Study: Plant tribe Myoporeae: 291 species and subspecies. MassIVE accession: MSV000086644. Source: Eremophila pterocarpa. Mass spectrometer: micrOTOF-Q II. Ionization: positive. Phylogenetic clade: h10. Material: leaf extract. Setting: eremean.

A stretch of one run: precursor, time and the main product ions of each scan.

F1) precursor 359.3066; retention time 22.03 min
(67.054,25%)
(69.072,16%)
(71.086,92%)
(81.071,44%)
(83.086,23%)
(85.101,100%)
(95.086,78%)
(96.089,8%)
(97.103,31%)
(99.118,9%)
(109.102,47%)
(110.104,8%)
(111.116,15%)
(123.116,22%)
(137.133,8%)
(267.269,18%)
(285.277,15%)
(341.303,20%)

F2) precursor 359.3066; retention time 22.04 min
(67.053,24%)
(69.069,18%)
(71.086,100%)
(81.069,46%)
(83.085,59%)
(85.101,97%)
(95.086,87%)
(97.102,36%)
(99.117,11%)
(109.100,48%)
(111.115,14%)
(113.131,12%)
(123.118,23%)
(137.132,13%)
(267.267,30%)
(268.274,9%)
(285.273,16%)
(341.302,17%)

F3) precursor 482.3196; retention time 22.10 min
(81.072,7%)
(105.068,10%)
(123.161,7%)
(133.075,6%)
(135.081,10%)
(147.091,7%)
(149.144,6%)
(151.075,100%)
(152.075,19%)
(157.119,7%)
(165.136,9%)
(193.118,7%)
(215.144,13%)
(219.137,28%)
(231.139,16%)
(281.185,15%)
(299.208,18%)
(383.231,6%)

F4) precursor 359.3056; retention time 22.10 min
(67.054,16%)
(69.070,11%)
(71.085,100%)
(81.070,24%)
(83.083,26%)
(85.101,79%)
(86.106,7%)
(95.085,78%)
(96.087,8%)
(97.099,34%)
(99.118,13%)
(109.102,46%)
(111.116,13%)
(123.115,22%)
(137.134,8%)
(267.268,31%)
(268.270,5%)
(341.309,12%)

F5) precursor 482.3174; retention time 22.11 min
(107.086,13%)
(135.083,10%)
(147.127,5%)
(149.082,5%)
(151.074,100%)
(152.077,9%)
(165.127,14%)
(171.047,5%)
(201.124,8%)
(217.121,8%)
(219.137,13%)
(225.088,4%)
(257.185,5%)
(281.194,6%)
(299.207,5%)
(301.216,4%)
(365.208,4%)
(447.286,6%)

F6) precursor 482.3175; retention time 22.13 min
(95.085,5%)
(107.087,11%)
(109.063,5%)
(133.063,5%)
(135.113,5%)
(147.116,6%)
(149.097,4%)
(151.075,100%)
(152.076,9%)
(165.128,8%)
(177.087,8%)
(201.129,6%)
(217.128,5%)
(219.140,20%)
(231.142,4%)
(299.202,13%)
(301.213,4%)
(365.217,4%)

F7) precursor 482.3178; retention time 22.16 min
(93.070,4%)
(95.049,4%)
(107.085,13%)
(121.101,8%)
(123.083,4%)
(147.116,6%)
(151.075,100%)
(152.079,11%)
(165.131,5%)
(173.125,4%)
(193.123,4%)
(216.143,4%)
(217.127,4%)
(219.136,20%)
(220.139,6%)
(225.085,4%)
(299.202,7%)
(365.209,5%)

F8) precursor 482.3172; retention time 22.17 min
(69.070,5%)
(105.071,5%)
(107.083,8%)
(109.106,5%)
(121.112,9%)
(136.089,5%)
(139.120,5%)
(147.116,7%)
(151.075,100%)
(152.081,10%)
(165.090,7%)
(165.133,5%)
(177.090,7%)
(217.121,15%)
(219.136,13%)
(231.137,6%)
(299.204,13%)
(383.254,5%)

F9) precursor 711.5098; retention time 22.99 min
(85.065,6%)
(107.084,23%)
(137.142,7%)
(147.114,24%)
(165.129,26%)
(166.126,7%)
(429.371,7%)
(441.377,16%)
(442.378,11%)
(457.357,10%)
(458.372,13%)
(459.387,100%)
(460.384,48%)
(485.429,6%)
(542.492,7%)
(559.469,6%)
(605.489,17%)
(623.508,7%)

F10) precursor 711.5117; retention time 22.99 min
(105.064,8%)
(107.085,13%)
(147.117,15%)
(165.128,20%)
(207.099,5%)
(261.160,6%)
(429.370,8%)
(441.375,28%)
(442.364,9%)
(457.362,12%)
(459.380,100%)
(460.384,30%)
(461.393,9%)
(541.419,9%)
(542.465,6%)
(605.486,16%)
(606.483,12%)
(623.489,9%)

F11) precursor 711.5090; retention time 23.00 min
(105.071,13%)
(107.084,16%)
(121.099,6%)
(147.116,28%)
(165.127,46%)
(399.280,5%)
(441.375,33%)
(442.378,18%)
(443.382,5%)
(457.377,5%)
(459.379,100%)
(459.530,6%)
(460.385,62%)
(461.387,9%)
(541.422,12%)
(542.405,5%)
(605.539,9%)
(623.497,8%)

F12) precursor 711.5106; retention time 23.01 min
(105.070,6%)
(107.089,10%)
(121.099,6%)
(147.117,8%)
(165.129,28%)
(166.128,6%)
(429.374,10%)
(430.379,5%)
(441.372,22%)
(441.442,5%)
(442.376,16%)
(457.371,16%)
(459.381,100%)
(460.386,29%)
(461.372,8%)
(541.418,6%)
(605.498,7%)
(623.487,7%)

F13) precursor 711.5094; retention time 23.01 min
(107.083,13%)
(147.116,15%)
(165.129,22%)
(167.144,7%)
(429.362,6%)
(430.361,6%)
(441.370,37%)
(442.376,9%)
(457.373,7%)
(459.380,100%)
(460.394,32%)
(460.477,7%)
(537.421,6%)
(541.428,7%)
(605.494,8%)
(606.518,6%)
(623.506,10%)
(711.510,6%)

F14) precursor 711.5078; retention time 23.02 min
(105.070,6%)
(107.087,11%)
(147.115,17%)
(165.128,36%)
(263.126,5%)
(429.394,6%)
(441.371,21%)
(442.368,10%)
(442.436,5%)
(457.375,10%)
(459.384,100%)
(460.392,37%)
(541.426,9%)
(542.430,7%)
(605.485,16%)
(606.492,6%)
(623.510,5%)
(624.479,6%)

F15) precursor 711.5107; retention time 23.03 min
(95.086,6%)
(107.086,9%)
(147.116,11%)
(153.088,4%)
(165.131,27%)
(166.133,6%)
(429.367,8%)
(430.366,6%)
(441.366,36%)
(442.382,8%)
(457.377,12%)
(459.381,100%)
(460.385,33%)
(461.391,6%)
(541.418,11%)
(605.497,8%)
(606.502,5%)
(606.579,5%)

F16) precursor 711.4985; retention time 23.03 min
(121.099,7%)
(147.115,17%)
(149.137,5%)
(165.127,25%)
(441.372,33%)
(442.376,10%)
(457.360,10%)
(458.370,6%)
(459.383,100%)
(460.390,28%)
(460.499,5%)
(461.442,5%)
(495.438,6%)
(541.417,8%)
(541.483,9%)
(542.451,5%)
(605.485,8%)
(623.495,6%)

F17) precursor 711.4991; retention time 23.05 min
(81.069,6%)
(105.068,7%)
(107.088,15%)
(109.099,7%)
(147.119,14%)
(165.129,25%)
(165.181,6%)
(329.410,7%)
(440.342,6%)
(441.372,29%)
(459.383,100%)
(459.487,15%)
(460.384,42%)
(541.430,11%)
(559.471,5%)
(605.477,10%)
(624.521,9%)
(693.496,6%)

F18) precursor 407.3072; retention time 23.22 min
(93.068,9%)
(107.083,17%)
(109.113,4%)
(121.067,4%)
(122.069,5%)
(123.047,5%)
(125.082,4%)
(133.097,28%)
(135.120,10%)
(151.115,5%)
(161.095,26%)
(179.107,100%)
(180.110,13%)
(229.248,4%)
(344.227,5%)

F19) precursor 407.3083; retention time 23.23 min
(81.071,6%)
(91.048,5%)
(93.071,9%)
(99.128,8%)
(105.069,9%)
(107.086,22%)
(121.062,8%)
(133.102,32%)
(134.102,7%)
(135.115,13%)
(161.095,26%)
(161.132,6%)
(162.108,6%)
(179.106,100%)
(180.110,12%)
(197.119,6%)

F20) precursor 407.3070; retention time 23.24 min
(65.039,4%)
(93.071,6%)
(95.050,4%)
(107.089,19%)
(121.059,6%)
(133.100,22%)
(135.115,21%)
(137.096,4%)
(151.114,4%)
(161.094,40%)
(162.098,8%)
(179.107,100%)
(180.105,23%)
(197.119,5%)
(308.209,4%)

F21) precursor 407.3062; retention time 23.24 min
(82.068,4%)
(91.052,7%)
(93.068,11%)
(105.074,5%)
(107.086,24%)
(121.069,8%)
(133.101,32%)
(135.115,23%)
(151.116,4%)
(161.095,22%)
(162.109,4%)
(179.105,100%)
(180.110,23%)
(197.122,5%)
(391.277,4%)

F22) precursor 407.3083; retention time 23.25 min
(93.066,9%)
(94.090,3%)
(95.085,4%)
(105.066,4%)
(107.085,18%)
(109.097,5%)
(123.044,3%)
(133.097,30%)
(135.113,11%)
(137.072,8%)
(161.098,25%)
(161.206,3%)
(179.105,100%)
(180.110,12%)
(181.156,3%)
(197.120,8%)
(229.213,5%)

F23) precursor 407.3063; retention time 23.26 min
(71.085,3%)
(85.099,5%)
(93.070,6%)
(95.086,4%)
(105.067,4%)
(107.086,18%)
(109.096,4%)
(121.063,6%)
(133.099,17%)
(135.112,13%)
(136.119,3%)
(137.055,3%)
(151.117,4%)
(161.096,25%)
(179.107,100%)
(180.110,17%)
(229.224,4%)
(231.179,3%)

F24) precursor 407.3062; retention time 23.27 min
(57.070,4%)
(93.072,13%)
(107.087,16%)
(108.091,4%)
(109.068,4%)
(109.103,5%)
(121.061,5%)
(122.105,4%)
(133.100,27%)
(134.098,6%)
(135.124,9%)
(137.056,8%)
(151.106,5%)
(161.095,40%)
(162.114,4%)
(179.107,100%)
(180.111,14%)
(197.113,7%)

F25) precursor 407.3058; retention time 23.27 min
(91.051,4%)
(91.070,4%)
(93.075,9%)
(107.085,17%)
(108.085,9%)
(121.064,10%)
(133.104,22%)
(134.113,6%)
(135.089,5%)
(135.119,10%)
(137.095,4%)
(161.098,31%)
(161.139,5%)
(179.106,100%)
(180.114,9%)
(197.145,5%)
(229.208,8%)
(390.349,5%)

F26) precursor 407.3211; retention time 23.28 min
(85.099,6%)
(93.066,9%)
(107.087,9%)
(108.088,4%)
(121.068,6%)
(123.119,7%)
(125.064,6%)
(133.101,32%)
(135.114,22%)
(137.060,8%)
(161.097,32%)
(162.097,5%)
(179.106,100%)
(180.105,8%)
(389.363,5%)

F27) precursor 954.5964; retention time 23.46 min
(85.032,5%)
(163.061,10%)
(227.174,5%)
(259.198,6%)
(259.232,4%)
(261.217,15%)
(333.227,9%)
(335.256,56%)
(336.261,17%)
(337.269,9%)
(338.272,5%)
(595.465,11%)
(596.478,9%)
(613.479,100%)
(614.478,37%)
(614.646,5%)
(615.463,12%)
(954.594,6%)

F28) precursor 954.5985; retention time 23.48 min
(90.118,5%)
(145.047,5%)
(163.061,12%)
(259.206,12%)
(333.239,17%)
(335.257,67%)
(336.271,19%)
(337.274,16%)
(373.312,5%)
(544.444,5%)
(595.469,13%)
(596.481,8%)
(613.483,100%)
(613.597,11%)
(613.719,5%)
(614.481,55%)
(614.559,16%)
(615.487,9%)

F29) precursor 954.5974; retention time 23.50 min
(95.095,5%)
(109.100,7%)
(137.134,4%)
(149.133,4%)
(161.142,6%)
(163.058,17%)
(164.024,5%)
(259.218,4%)
(261.219,11%)
(333.239,7%)
(335.258,57%)
(336.262,14%)
(337.274,11%)
(503.346,4%)
(595.505,10%)
(613.483,100%)
(614.494,33%)
(615.475,6%)

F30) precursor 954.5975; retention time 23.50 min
(91.036,5%)
(163.061,16%)
(261.215,15%)
(325.099,4%)
(333.253,8%)
(335.256,62%)
(336.261,9%)
(337.276,6%)
(390.256,4%)
(453.350,5%)
(503.426,6%)
(505.373,4%)
(518.406,5%)
(521.494,4%)
(595.471,12%)
(596.483,7%)
(613.480,100%)
(614.480,46%)

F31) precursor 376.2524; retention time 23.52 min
(177.143,8%)
(275.158,5%)
(292.197,12%)
(293.190,6%)
(302.193,6%)
(359.317,6%)
(376.258,100%)

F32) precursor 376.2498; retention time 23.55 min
(209.124,84%)
(209.152,82%)
(292.199,52%)
(292.251,53%)
(293.186,100%)
(302.171,82%)
(302.237,64%)

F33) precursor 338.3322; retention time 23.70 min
(69.070,66%)
(71.086,33%)
(81.072,31%)
(83.085,98%)
(85.102,26%)
(93.069,41%)
(95.084,30%)
(97.062,34%)
(97.101,100%)
(100.074,46%)
(107.086,31%)
(111.080,33%)
(111.119,26%)
(114.091,43%)
(121.100,22%)
(125.095,23%)
(128.107,23%)
(135.117,29%)

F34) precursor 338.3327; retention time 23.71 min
(69.069,87%)
(71.087,37%)
(81.070,35%)
(83.086,69%)
(85.100,37%)
(95.087,33%)
(97.101,100%)
(100.076,39%)
(107.084,24%)
(109.102,24%)
(111.081,45%)
(111.117,31%)
(114.091,40%)
(121.098,24%)
(125.094,33%)
(128.107,26%)
(135.116,45%)
(149.133,29%)

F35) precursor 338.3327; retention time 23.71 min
(69.070,99%)
(71.086,42%)
(81.070,36%)
(83.085,100%)
(85.103,23%)
(93.071,26%)
(95.085,47%)
(97.065,28%)
(97.100,99%)
(100.076,41%)
(109.100,32%)
(111.117,42%)
(114.091,35%)
(121.100,32%)
(123.119,21%)
(128.108,23%)
(135.117,29%)
(149.133,22%)

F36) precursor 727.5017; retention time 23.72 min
(81.067,9%)
(83.050,25%)
(149.092,5%)
(181.120,100%)
(182.130,16%)
(211.138,5%)
(459.382,5%)
(459.502,5%)
(460.386,6%)

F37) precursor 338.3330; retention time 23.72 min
(69.070,62%)
(71.085,37%)
(81.070,36%)
(83.085,69%)
(85.102,28%)
(95.086,42%)
(97.065,21%)
(97.101,100%)
(100.075,39%)
(107.085,23%)
(109.101,30%)
(111.081,39%)
(111.116,34%)
(114.090,47%)
(121.102,25%)
(125.096,21%)
(128.107,25%)
(135.117,31%)

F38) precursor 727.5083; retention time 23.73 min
(81.069,6%)
(83.049,29%)
(84.052,5%)
(135.118,5%)
(181.123,100%)
(182.127,10%)
(211.140,4%)
(251.265,3%)
(313.209,3%)
(459.380,8%)
(507.344,5%)
(547.333,3%)
(640.500,3%)

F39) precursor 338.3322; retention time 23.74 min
(67.053,23%)
(69.070,79%)
(71.085,50%)
(81.070,51%)
(83.086,100%)
(93.068,34%)
(95.086,63%)
(97.066,28%)
(97.102,86%)
(100.076,46%)
(109.101,45%)
(111.078,28%)
(111.116,47%)
(114.092,41%)
(121.101,26%)
(125.096,22%)
(135.116,45%)
(149.132,25%)

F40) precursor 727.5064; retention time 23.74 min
(81.066,5%)
(83.049,31%)
(135.116,5%)
(181.124,100%)
(182.125,14%)
(309.188,5%)
(331.272,4%)
(459.389,10%)

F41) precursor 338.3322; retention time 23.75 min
(69.070,81%)
(71.085,41%)
(81.070,40%)
(83.085,100%)
(86.059,20%)
(95.086,38%)
(97.101,78%)
(100.075,43%)
(107.085,18%)
(109.099,30%)
(111.080,24%)
(111.118,28%)
(114.091,31%)
(121.102,26%)
(125.096,17%)
(128.107,18%)
(135.119,27%)
(149.134,17%)

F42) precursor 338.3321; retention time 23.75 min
(69.070,77%)
(71.085,47%)
(81.069,57%)
(83.086,100%)
(85.102,27%)
(93.070,23%)
(95.085,58%)
(97.064,32%)
(97.101,88%)
(100.075,51%)
(107.085,30%)
(109.101,33%)
(111.080,36%)
(111.117,46%)
(114.091,42%)
(121.101,37%)
(128.107,29%)
(135.116,44%)

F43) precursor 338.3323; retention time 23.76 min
(69.069,94%)
(71.085,38%)
(81.070,41%)
(83.085,100%)
(85.100,28%)
(86.060,22%)
(93.071,20%)
(95.084,57%)
(97.065,28%)
(97.101,84%)
(100.076,37%)
(109.102,32%)
(111.079,30%)
(111.117,39%)
(114.092,29%)
(121.104,22%)
(128.108,27%)
(135.117,20%)

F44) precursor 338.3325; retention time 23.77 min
(69.070,80%)
(71.085,40%)
(81.069,25%)
(83.086,100%)
(85.100,26%)
(95.087,33%)
(97.064,24%)
(97.102,76%)
(100.077,34%)
(107.086,21%)
(109.102,20%)
(111.082,19%)
(111.115,33%)
(114.093,36%)
(121.101,40%)
(128.107,21%)
(135.117,34%)
(338.337,21%)

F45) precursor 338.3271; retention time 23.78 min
(69.070,100%)
(71.085,55%)
(81.070,50%)
(83.086,97%)
(85.100,42%)
(86.059,25%)
(95.086,44%)
(97.100,66%)
(100.075,57%)
(107.084,25%)
(109.102,50%)
(111.082,28%)
(111.116,40%)
(114.093,40%)
(121.099,42%)
(125.097,30%)
(135.119,45%)
(149.133,31%)

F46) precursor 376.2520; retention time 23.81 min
(189.144,6%)
(209.133,8%)
(209.199,5%)
(292.199,14%)
(293.190,11%)
(294.181,6%)
(302.179,13%)
(376.258,100%)

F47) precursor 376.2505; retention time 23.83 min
(208.154,40%)
(292.203,72%)
(293.192,100%)
(302.199,58%)
(329.388,36%)

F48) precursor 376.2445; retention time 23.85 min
(125.068,28%)
(209.127,70%)
(292.208,64%)
(293.197,41%)
(302.185,100%)
(374.232,27%)

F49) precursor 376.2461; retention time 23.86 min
(209.124,55%)
(292.202,25%)
(293.176,65%)
(294.199,21%)
(302.178,100%)
(359.231,26%)

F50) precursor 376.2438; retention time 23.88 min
(209.130,20%)
(274.039,20%)
(292.200,46%)
(292.264,25%)
(293.190,40%)
(302.186,100%)
(303.186,29%)

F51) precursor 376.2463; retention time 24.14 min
(57.069,47%)
(209.133,60%)
(292.199,69%)
(293.200,35%)
(302.190,100%)
(303.187,36%)

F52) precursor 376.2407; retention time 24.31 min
(125.086,37%)
(209.125,44%)
(219.105,50%)
(292.210,83%)
(293.181,51%)
(302.184,100%)
(303.182,33%)
(358.254,50%)

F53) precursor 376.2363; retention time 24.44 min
(102.090,39%)
(274.200,44%)
(292.201,100%)
(293.185,86%)
(302.181,75%)
(358.266,77%)

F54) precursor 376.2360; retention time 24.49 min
(89.053,27%)
(209.132,30%)
(210.107,27%)
(292.200,100%)
(293.184,61%)
(302.184,59%)

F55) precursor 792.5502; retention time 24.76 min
(95.089,6%)
(109.103,6%)
(133.100,5%)
(241.193,8%)
(243.207,4%)
(259.200,10%)
(261.220,23%)
(273.215,5%)
(289.204,7%)
(333.238,11%)
(335.260,100%)
(336.256,16%)
(336.306,6%)
(337.266,15%)
(595.470,15%)
(596.457,5%)
(613.482,42%)
(614.482,22%)

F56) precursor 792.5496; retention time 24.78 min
(241.187,9%)
(243.210,7%)
(259.208,8%)
(261.217,15%)
(333.245,12%)
(334.289,4%)
(335.257,100%)
(336.264,26%)
(337.264,18%)
(338.279,4%)
(449.346,4%)
(539.473,4%)
(595.454,24%)
(596.477,6%)
(613.487,30%)
(614.487,18%)
(614.574,10%)
(615.470,10%)

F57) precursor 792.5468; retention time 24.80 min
(81.069,6%)
(110.122,5%)
(227.182,6%)
(259.209,15%)
(260.196,5%)
(261.217,17%)
(333.242,10%)
(335.258,100%)
(336.263,29%)
(337.273,12%)
(338.277,6%)
(595.455,14%)
(595.535,15%)
(596.464,10%)
(613.490,29%)
(613.559,20%)
(614.478,22%)
(615.484,5%)

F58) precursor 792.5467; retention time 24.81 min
(109.102,6%)
(121.103,7%)
(147.117,6%)
(260.219,7%)
(261.225,21%)
(333.245,13%)
(335.258,100%)
(335.347,9%)
(336.259,20%)
(337.284,17%)
(338.274,9%)
(494.410,6%)
(595.463,15%)
(596.481,16%)
(613.480,51%)
(614.501,13%)
(615.488,6%)
(768.175,7%)

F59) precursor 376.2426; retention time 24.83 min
(208.137,44%)
(209.135,49%)
(292.199,100%)
(293.187,83%)
(302.184,94%)

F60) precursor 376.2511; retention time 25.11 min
(209.126,56%)
(275.224,31%)
(292.202,63%)
(293.187,76%)
(302.185,100%)
(303.184,44%)

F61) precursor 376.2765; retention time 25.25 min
(121.098,29%)
(244.956,32%)
(292.198,78%)
(293.180,48%)
(294.198,40%)
(302.183,100%)

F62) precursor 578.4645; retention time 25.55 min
(83.049,100%)
(84.054,6%)
(97.098,4%)
(135.112,5%)
(167.068,6%)
(175.115,4%)
(181.121,14%)
(183.065,8%)
(185.151,4%)
(191.073,3%)
(247.132,19%)
(248.159,5%)
(265.139,5%)

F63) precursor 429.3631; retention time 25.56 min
(71.084,11%)
(85.097,13%)
(95.085,7%)
(109.100,9%)
(149.095,11%)
(163.111,15%)
(165.090,100%)
(165.151,7%)
(166.094,19%)
(173.132,9%)
(177.088,13%)
(191.107,18%)
(202.127,6%)
(205.132,16%)
(219.127,7%)
(219.174,7%)
(411.352,8%)
(429.368,29%)

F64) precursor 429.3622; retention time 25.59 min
(71.085,9%)
(81.068,4%)
(149.095,7%)
(163.112,14%)
(165.091,100%)
(166.098,8%)
(175.110,5%)
(177.093,6%)
(177.123,5%)
(179.107,4%)
(191.107,11%)
(201.131,4%)
(205.124,8%)
(219.133,7%)
(233.154,7%)
(261.182,4%)
(275.206,3%)
(345.271,3%)

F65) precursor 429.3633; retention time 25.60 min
(71.085,10%)
(81.068,3%)
(85.100,6%)
(95.086,7%)
(149.095,9%)
(163.110,10%)
(165.090,100%)
(166.092,9%)
(177.090,11%)
(178.093,3%)
(191.106,15%)
(205.122,13%)
(219.141,7%)
(233.151,5%)
(234.150,3%)
(261.195,3%)
(289.215,6%)
(303.230,3%)

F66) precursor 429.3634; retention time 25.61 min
(71.088,4%)
(81.070,5%)
(83.086,4%)
(85.100,6%)
(149.093,7%)
(163.110,14%)
(165.090,100%)
(166.095,12%)
(173.100,4%)
(175.111,4%)
(177.089,19%)
(179.105,3%)
(191.109,19%)
(192.107,3%)
(193.119,4%)
(205.122,10%)
(219.137,8%)
(275.197,3%)

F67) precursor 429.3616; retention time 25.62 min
(71.087,4%)
(85.102,4%)
(95.086,5%)
(99.117,3%)
(109.098,3%)
(149.097,4%)
(163.108,15%)
(165.091,100%)
(166.095,9%)
(175.113,4%)
(177.087,13%)
(191.108,11%)
(201.126,4%)
(205.119,9%)
(219.138,7%)
(233.153,6%)
(275.197,5%)
(303.233,3%)

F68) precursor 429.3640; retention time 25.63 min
(71.086,10%)
(85.103,6%)
(95.084,8%)
(109.099,4%)
(149.095,8%)
(163.113,10%)
(165.091,100%)
(166.095,16%)
(177.090,12%)
(178.092,4%)
(189.121,4%)
(191.103,16%)
(205.121,11%)
(233.153,6%)
(261.188,4%)
(275.201,4%)
(289.208,6%)
(303.242,4%)

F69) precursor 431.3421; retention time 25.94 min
(71.085,16%)
(85.103,8%)
(95.083,10%)
(151.074,29%)
(165.054,15%)
(165.090,17%)
(167.070,100%)
(168.077,14%)
(177.093,12%)
(179.070,14%)
(181.086,8%)
(181.109,9%)
(189.090,12%)
(193.083,23%)
(203.105,12%)
(207.101,28%)
(235.133,9%)
(431.347,31%)

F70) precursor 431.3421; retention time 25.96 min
(71.086,17%)
(81.067,14%)
(83.086,10%)
(85.101,11%)
(95.089,11%)
(109.102,9%)
(151.074,19%)
(151.146,8%)
(165.055,14%)
(165.089,12%)
(167.070,100%)
(168.072,15%)
(181.091,11%)
(189.099,10%)
(193.084,16%)
(207.108,16%)
(221.114,10%)
(431.347,27%)

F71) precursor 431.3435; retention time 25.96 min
(69.069,7%)
(71.090,11%)
(85.100,15%)
(97.100,8%)
(151.077,14%)
(165.054,9%)
(165.095,23%)
(167.071,100%)
(168.077,8%)
(179.069,19%)
(181.091,8%)
(193.083,18%)
(195.095,8%)
(203.106,12%)
(207.101,24%)
(221.116,17%)
(235.134,11%)
(431.349,19%)

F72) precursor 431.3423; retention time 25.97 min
(71.087,8%)
(83.082,6%)
(85.101,10%)
(97.099,7%)
(151.077,18%)
(161.067,6%)
(165.055,8%)
(165.090,24%)
(167.070,100%)
(168.074,13%)
(179.068,7%)
(179.107,6%)
(189.092,9%)
(193.087,20%)
(203.106,8%)
(207.101,24%)
(217.119,7%)
(221.119,12%)

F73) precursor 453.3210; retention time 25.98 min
(187.039,100%)
(188.040,11%)
(205.039,5%)
(206.055,5%)

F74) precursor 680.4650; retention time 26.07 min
(551.320,8%)
(607.398,37%)
(608.387,24%)
(663.452,100%)
(663.733,5%)
(664.458,42%)
(665.466,10%)
